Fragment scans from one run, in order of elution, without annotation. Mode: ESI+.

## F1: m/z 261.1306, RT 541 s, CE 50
86.0966:58 129.9110:36 204.0607:37 261.1322:100

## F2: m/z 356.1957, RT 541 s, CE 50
58.0651:100 60.9952:34 74.0485:32 168.0697:65 225.1275:93 227.1671:38

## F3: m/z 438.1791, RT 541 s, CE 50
57.6313:76 65.8075:69 67.3820:72 79.7152:72 84.9750:85 94.3841:82 157.4442:70 163.5506:65 176.0422:100 419.0335:78

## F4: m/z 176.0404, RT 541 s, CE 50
61.0593:8 62.9816:14 84.9882:8 86.9932:31 134.0188:100 158.0310:13 176.0408:41

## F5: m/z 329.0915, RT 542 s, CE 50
56.6010:13 57.6824:13 59.5570:15 60.4303:18 122.6729:13 126.8321:13 134.0190:49 159.5025:14 176.0404:100 212.7274:14

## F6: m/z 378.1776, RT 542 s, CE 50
114.7428:36 142.5219:38 144.9927:53 171.3185:37 195.4577:39 209.1030:35 247.1085:100

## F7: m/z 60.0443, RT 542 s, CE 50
42.0337:3 43.0178:40 46.6376:1 60.0443:100

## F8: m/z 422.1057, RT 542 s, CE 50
53.2271:89 62.8036:86 92.3886:93 153.9631:100 233.0216:90

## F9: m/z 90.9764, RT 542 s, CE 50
40.6258:23 43.8425:22 44.0496:43 45.0528:100 63.0624:21

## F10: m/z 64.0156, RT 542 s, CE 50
46.7131:100 49.9044:94

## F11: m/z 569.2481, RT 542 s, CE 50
60.5777:65 66.1738:59 74.7390:58 84.3404:63 104.5089:72 111.8641:72 176.0408:100 361.8474:64

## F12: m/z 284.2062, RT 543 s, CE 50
55.7945:81 62.5890:100 109.0220:78 112.8598:95 141.2532:91 156.8881:87

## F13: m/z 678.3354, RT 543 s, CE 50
94.5349:100 109.3050:90 297.5790:93 326.9927:91

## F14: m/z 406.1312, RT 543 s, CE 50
57.4794:42 84.8613:38 406.1346:100

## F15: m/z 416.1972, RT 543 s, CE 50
136.0487:91 140.1412:67 154.0591:100 263.0838:87

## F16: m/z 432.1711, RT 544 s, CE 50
54.3831:82 64.7184:97 74.9139:100 134.2449:88

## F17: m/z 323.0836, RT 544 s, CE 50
52.0591:92 75.3537:92 108.7210:100 142.0685:83

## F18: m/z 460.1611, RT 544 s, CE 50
65.9925:48 122.7824:47 154.4960:46 170.3216:53 176.0405:100 401.5013:52

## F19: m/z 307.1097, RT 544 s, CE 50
109.2948:18 134.0189:57 173.4029:16 176.0409:100 280.3833:17

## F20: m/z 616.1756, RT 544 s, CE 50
82.9147:10 167.1025:10 236.8077:11 483.1206:12 497.1420:52 498.1464:49 557.1613:74 616.1747:100

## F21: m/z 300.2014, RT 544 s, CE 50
59.9241:84 81.5805:82 98.5918:79 111.1313:100 154.8985:89

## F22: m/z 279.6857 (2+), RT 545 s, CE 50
67.9876:40 105.5233:40 237.8603:36 279.6870:100 373.1922:45 525.5560:45

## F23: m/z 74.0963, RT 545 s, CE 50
46.0651:11 74.0964:100

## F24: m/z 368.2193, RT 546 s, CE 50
60.4501:100 227.7534:95 256.0341:99

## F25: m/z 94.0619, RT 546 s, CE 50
47.0532:100 50.6254:10 56.7262:10 80.0597:9 82.2929:8 94.0651:22

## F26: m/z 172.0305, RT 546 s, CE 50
40.9613:100 109.1024:80 144.1150:66 146.8125:71

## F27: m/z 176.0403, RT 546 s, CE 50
51.6629:82 62.2339:100 101.0507:97 120.4658:99

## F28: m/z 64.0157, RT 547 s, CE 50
45.2407:100

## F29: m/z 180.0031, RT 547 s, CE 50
59.5033:82 71.8488:89 120.0981:85 120.7278:91 150.9967:88 153.6410:100

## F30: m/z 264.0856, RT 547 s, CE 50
51.9948:84 54.9415:77 65.9603:67 71.0456:76 85.1158:100 87.0455:73 88.9513:80 94.0070:74 117.9153:64 119.8928:73 130.0990:81 133.1322:72 134.1290:77 141.9455:69 143.1427:81 157.1019:92 160.2014:68 185.8776:70 204.2079:74 207.1810:78 219.2377:73 264.0820:90

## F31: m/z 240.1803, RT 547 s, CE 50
50.8984:100 115.8110:82 175.3337:79

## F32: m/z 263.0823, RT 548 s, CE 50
55.5074:48 94.0829:51 186.2339:56 263.0808:100

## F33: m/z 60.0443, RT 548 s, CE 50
42.0338:3 43.0178:37 60.0443:100

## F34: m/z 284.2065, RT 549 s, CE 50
89.0598:73 121.7344:68 139.0729:83 165.1138:100 198.4541:68

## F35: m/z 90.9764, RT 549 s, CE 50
45.0528:97 52.0694:89 54.4241:99 59.7396:100 60.1862:98 61.7809:86 61.9610:99 62.6355:85 68.1888:87 88.5384:87

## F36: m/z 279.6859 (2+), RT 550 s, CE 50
60.1182:16 65.9966:15 70.5147:16 73.0674:14 77.0112:18 77.9380:19 84.0809:20 109.8729:17 120.0814:28 183.1498:23 189.0656:15 206.1526:29 279.6861:100 306.2169:20 324.7830:16 359.5855:15

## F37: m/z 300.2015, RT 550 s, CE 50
198.4741:90 285.4022:100

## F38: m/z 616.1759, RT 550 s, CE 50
80.8883:9 107.9421:9 483.1276:18 497.1430:36 498.1462:69 557.1618:70 616.1778:100

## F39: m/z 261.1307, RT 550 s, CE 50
57.2963:49 261.1301:100

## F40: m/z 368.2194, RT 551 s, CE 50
144.4234:73 201.9132:100 211.3788:73

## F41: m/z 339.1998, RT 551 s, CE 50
58.1292:43 162.7247:49 339.2013:100

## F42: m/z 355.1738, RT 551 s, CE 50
55.1477:91 67.4944:90 70.9269:92 119.0482:94 138.1852:93 259.7711:100

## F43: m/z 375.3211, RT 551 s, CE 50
59.2383:85 60.0443:86 61.9229:88 76.6018:100 79.2323:79 108.2949:91 163.6468:96 170.2977:89 194.5254:94 201.3862:82

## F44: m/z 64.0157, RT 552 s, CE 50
43.6109:100 51.1432:98 56.6869:97

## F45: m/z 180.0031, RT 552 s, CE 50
51.0035:85 53.9167:81 66.9080:85 70.0253:91 70.9257:81 72.9596:81 79.9488:70 83.0283:73 88.9612:74 105.9244:100 122.9165:66 144.1867:93 150.8331:77 153.1774:94 159.1797:70 162.0908:91 166.8311:67 167.1381:79 168.1658:63 173.9199:62

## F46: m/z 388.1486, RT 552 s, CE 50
132.0249:98 296.4385:100

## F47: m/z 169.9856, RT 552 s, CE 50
49.1100:100 86.3521:73 86.9609:72 106.4016:78 135.6699:82

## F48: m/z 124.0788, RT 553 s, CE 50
59.0595:73 60.0438:10 62.0439:6 77.0701:100 90.0815:6 98.8692:8 106.0686:23 124.0764:13

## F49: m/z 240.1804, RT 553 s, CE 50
61.4436:95 61.5008:100 68.1945:100 141.2836:88

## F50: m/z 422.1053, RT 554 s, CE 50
62.1713:80 66.1305:88 76.7718:75 126.2990:74 203.7094:100 347.9743:78

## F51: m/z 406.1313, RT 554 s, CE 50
56.9526:60 175.8163:64 204.1968:53 207.0636:66 406.1339:100

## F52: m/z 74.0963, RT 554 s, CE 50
46.0651:11 74.0964:100

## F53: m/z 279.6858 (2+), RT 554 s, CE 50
63.1455:6 70.0652:11 82.2079:6 84.0810:18 96.5673:7 102.9455:6 120.0812:18 164.6765:6 183.1494:17 189.3945:7 206.1512:36 268.4376:7 279.6863:100 306.2150:7

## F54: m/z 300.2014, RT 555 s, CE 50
64.0666:61 120.0039:67 164.0289:100 275.1457:66

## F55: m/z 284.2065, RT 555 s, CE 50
83.7503:100 91.6431:83 102.0894:87 105.2830:97 161.9557:86

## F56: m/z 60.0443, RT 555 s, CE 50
42.0338:2 43.0178:38 46.2703:1 53.7077:1 60.0443:100

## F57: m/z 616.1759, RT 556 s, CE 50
229.9268:16 473.1314:14 497.1432:52 498.1505:90 557.1640:86 616.1735:100

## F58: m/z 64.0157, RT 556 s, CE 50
56.0200:100

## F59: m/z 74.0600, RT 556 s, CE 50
46.0651:100 74.0599:5

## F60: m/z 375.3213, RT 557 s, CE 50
53.1502:94 62.6497:87 68.0071:100 153.7027:92 178.0602:90 207.2964:93

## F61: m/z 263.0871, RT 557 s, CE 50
60.0444:100 85.0500:88 209.9547:98 212.8123:92

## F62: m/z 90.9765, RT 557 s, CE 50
46.4007:71 70.6937:100

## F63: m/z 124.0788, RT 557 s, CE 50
59.0596:85 77.0701:100 79.0846:54 83.0607:75 106.0690:62 124.0759:88

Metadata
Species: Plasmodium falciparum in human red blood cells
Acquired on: Thermo Orbitrap Exploris 240
Strain: PfD7-GFP
Time: 8 h
Material: red blood cells
Health: infected
Treatment: vehicle (DMSO)
Run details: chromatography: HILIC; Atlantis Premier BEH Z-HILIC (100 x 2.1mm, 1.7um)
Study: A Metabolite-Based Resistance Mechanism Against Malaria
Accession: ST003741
